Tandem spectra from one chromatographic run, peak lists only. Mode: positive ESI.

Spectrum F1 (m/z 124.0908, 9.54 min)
84.049;16  95.950;10
106.069;10  107.065;19
124.090;999

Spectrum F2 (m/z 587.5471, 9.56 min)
80.952;79  90.985;113
106.967;110  160.911;96
184.891;68  216.925;352
218.916;212  226.949;86
271.029;75  312.292;68
313.042;68  326.944;82
331.252;86  335.297;82
350.802;68  352.896;229
378.968;82  401.188;68
440.942;68  493.855;99
530.387;68  543.469;68
584.088;123  584.399;150
584.551;96  584.693;75
585.519;113  587.552;999

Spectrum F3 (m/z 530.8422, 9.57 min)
90.981;152  97.106;60
120.990;46  158.968;409
170.097;48  184.979;41
191.028;77  195.117;60
195.970;48  200.955;106
226.954;999  243.934;56
245.221;48  324.810;53
355.210;46  360.998;73
362.932;77  392.890;63
394.899;58  394.928;44
395.816;48  414.767;56
445.273;51  462.977;41
469.886;48  494.023;48
510.515;51  529.336;48

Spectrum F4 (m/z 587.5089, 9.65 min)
82.949;296  110.069;224
148.932;245  158.987;265
213.931;224  216.928;326
218.927;245  226.953;755
228.951;235  243.951;306
248.855;245  265.274;622
319.281;326  328.988;285
331.274;336  352.798;275
420.873;469  449.303;296
474.217;265  477.338;296
540.916;235  549.126;245
570.521;438  583.281;275
584.355;296  584.408;296
585.510;377  587.501;999

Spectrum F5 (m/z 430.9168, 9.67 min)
90.982;338  142.110;45
158.965;430  159.973;41
163.112;47  165.096;43
179.108;59  180.104;45
184.890;41  184.984;47
226.953;999  227.953;65
228.961;52  241.034;45
294.943;90  312.313;34
325.817;41  355.157;36
364.927;52  368.007;40
428.298;54  429.285;108
429.379;43

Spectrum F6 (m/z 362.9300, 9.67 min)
80.952;42  90.982;999
108.990;32  126.033;42
158.944;56  158.967;659
160.969;50  176.966;32
192.900;36  200.992;40
226.953;957  227.957;34
315.198;36  321.152;46
329.297;52  347.308;54
355.940;42  361.153;56
361.335;40

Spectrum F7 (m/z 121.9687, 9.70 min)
80.948;118  121.969;999

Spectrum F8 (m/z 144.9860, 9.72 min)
121.970;999  123.971;27
131.965;154  144.985;276

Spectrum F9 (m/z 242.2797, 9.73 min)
85.107;999  107.971;485
121.081;416  160.081;264
166.160;333  175.938;291

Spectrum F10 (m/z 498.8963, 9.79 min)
87.046;72  90.980;207
101.073;92  107.971;95
147.008;89  158.969;324
162.914;69  190.866;80
206.886;75  226.911;63
226.953;999  227.962;141
228.235;72  228.962;52
294.935;118  295.896;86
298.867;60  320.850;141
332.981;66  342.821;55
361.234;52  361.274;86
362.922;72  388.812;63
428.068;55  430.987;72
463.361;72  495.536;118

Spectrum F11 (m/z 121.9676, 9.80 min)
107.076;82  121.969;999

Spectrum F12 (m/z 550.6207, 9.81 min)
80.953;27  87.048;24
158.111;28  158.968;24
195.004;30  216.920;27
228.958;32  244.169;31
245.113;34  265.269;43
277.157;28  296.324;23
298.347;127  313.138;24
365.298;23  380.902;32
416.968;24  434.917;26
480.321;26  481.202;26
504.464;26  507.975;32
510.013;33  521.983;26
546.938;26  547.392;33
548.539;28  550.629;999

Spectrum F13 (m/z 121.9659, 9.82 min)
83.067;843  105.075;999

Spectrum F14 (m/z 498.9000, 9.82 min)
87.978;59  90.984;197
101.078;138  158.968;366
161.028;95  162.017;43
198.997;63  212.238;50
216.942;61  226.955;999
228.962;72  279.111;54
286.094;45  287.016;66
294.350;45  294.940;47
317.882;47  318.881;79
362.927;179  368.218;70
430.914;77  451.178;52
456.973;45  478.279;66
495.538;47  496.326;99
496.540;45  496.824;59

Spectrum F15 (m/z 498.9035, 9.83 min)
90.982;141  133.996;27
158.968;220  159.979;41
200.011;30  210.960;26
226.901;27  226.953;999
227.958;52  242.914;36
252.882;27  292.024;29
294.936;73  296.870;37
298.012;32  316.871;32
328.885;44  362.927;124
364.939;41  387.980;60
389.220;34  399.240;27
428.995;40  431.157;27
455.959;27  496.085;34
496.356;47  496.533;31

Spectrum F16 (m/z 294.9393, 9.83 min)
90.982;999  158.965;701
159.972;127  197.094;40
212.088;53  219.135;45
226.905;47  226.954;385
228.175;33  237.115;51
252.280;36  293.132;36
294.937;67

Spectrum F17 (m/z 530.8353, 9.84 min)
90.981;316  120.990;54
155.035;35  158.967;277
161.028;59  163.078;44
191.015;44  223.095;42
226.952;999  227.948;45
235.910;34  256.912;57
294.941;133  326.905;44
336.948;54  353.799;35
366.084;47  392.928;35
395.226;47  396.980;44
399.197;37  404.969;37
414.177;35  436.931;60
483.008;34  488.791;49
521.296;59  529.324;54

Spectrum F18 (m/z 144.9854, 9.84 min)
98.953;22  121.970;999
122.974;22  123.968;32
131.967;106  144.985;231

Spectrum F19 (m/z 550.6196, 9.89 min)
90.982;21  101.079;20
107.972;26  110.148;22
158.966;18  200.948;27
243.951;18  249.183;18
251.011;21  276.944;16
278.290;18  284.828;18
298.348;69  299.328;28
299.343;26  299.374;22
302.014;25  325.312;18
326.874;17  334.888;26
379.921;23  402.959;21
411.868;17  482.231;22
484.950;17  508.994;20
548.480;22  550.627;999

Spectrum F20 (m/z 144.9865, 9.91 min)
121.970;999  122.974;31
123.970;59  131.964;105
133.960;26  144.986;230

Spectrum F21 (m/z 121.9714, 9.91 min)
109.520;41  110.061;50
121.970;999

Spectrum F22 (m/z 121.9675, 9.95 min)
78.048;89  83.066;54
121.969;999

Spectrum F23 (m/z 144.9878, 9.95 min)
121.970;999  122.973;35
123.968;71  131.965;117
144.985;197

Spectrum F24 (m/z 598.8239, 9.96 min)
90.982;81  158.967;107
163.004;62  200.947;81
226.917;109  226.952;999
227.961;88  256.067;50
256.956;57  269.845;55
277.333;64  289.980;57
294.939;109  303.006;67
320.863;90  326.886;93
362.920;205  430.927;62
460.885;78  486.798;62
542.977;50  545.863;64
565.602;50  573.961;59
578.535;81  595.342;102
596.399;71  596.606;166

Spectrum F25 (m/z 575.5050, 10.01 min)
81.034;42  90.980;130
176.978;50  200.950;50
226.955;178  232.100;66
255.005;50  268.941;45
268.970;87  289.946;48
301.012;42  321.138;48
341.048;77  347.303;66
369.351;58  376.283;95
404.917;80  462.956;56
463.203;53  509.009;45
510.941;45  531.487;53
572.935;56  573.343;64
573.375;98  573.508;193
575.497;999

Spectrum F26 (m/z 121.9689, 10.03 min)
93.065;45  103.958;37
121.970;999

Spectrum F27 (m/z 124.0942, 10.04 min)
96.048;8  97.079;12
124.091;999

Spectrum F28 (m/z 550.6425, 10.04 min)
153.829;312  157.129;312
158.981;343  175.959;271
182.986;291  188.062;219
216.920;239  226.874;219
226.951;458  234.029;250
265.254;219  275.174;385
283.055;323  292.966;291
298.346;999  299.356;333
300.351;239  311.974;229
337.051;271  353.195;229
369.229;323  413.006;343
463.956;260  498.115;239
508.983;250  533.356;291
534.534;843  548.055;333

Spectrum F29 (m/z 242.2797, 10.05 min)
86.113;58  90.987;64
151.985;58  180.961;61
184.890;72  201.114;81
203.056;72  216.142;119
242.284;999

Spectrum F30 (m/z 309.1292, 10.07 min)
90.985;620  108.084;723
170.967;999  176.089;861
307.184;689

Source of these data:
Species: Homo sapiens
Instrument: impact
Method: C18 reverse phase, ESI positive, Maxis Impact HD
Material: feces
Time: day 24
Clinical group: healthy
Extract: ethanol-water (9:1)
Dataset: Malawi Legume Study
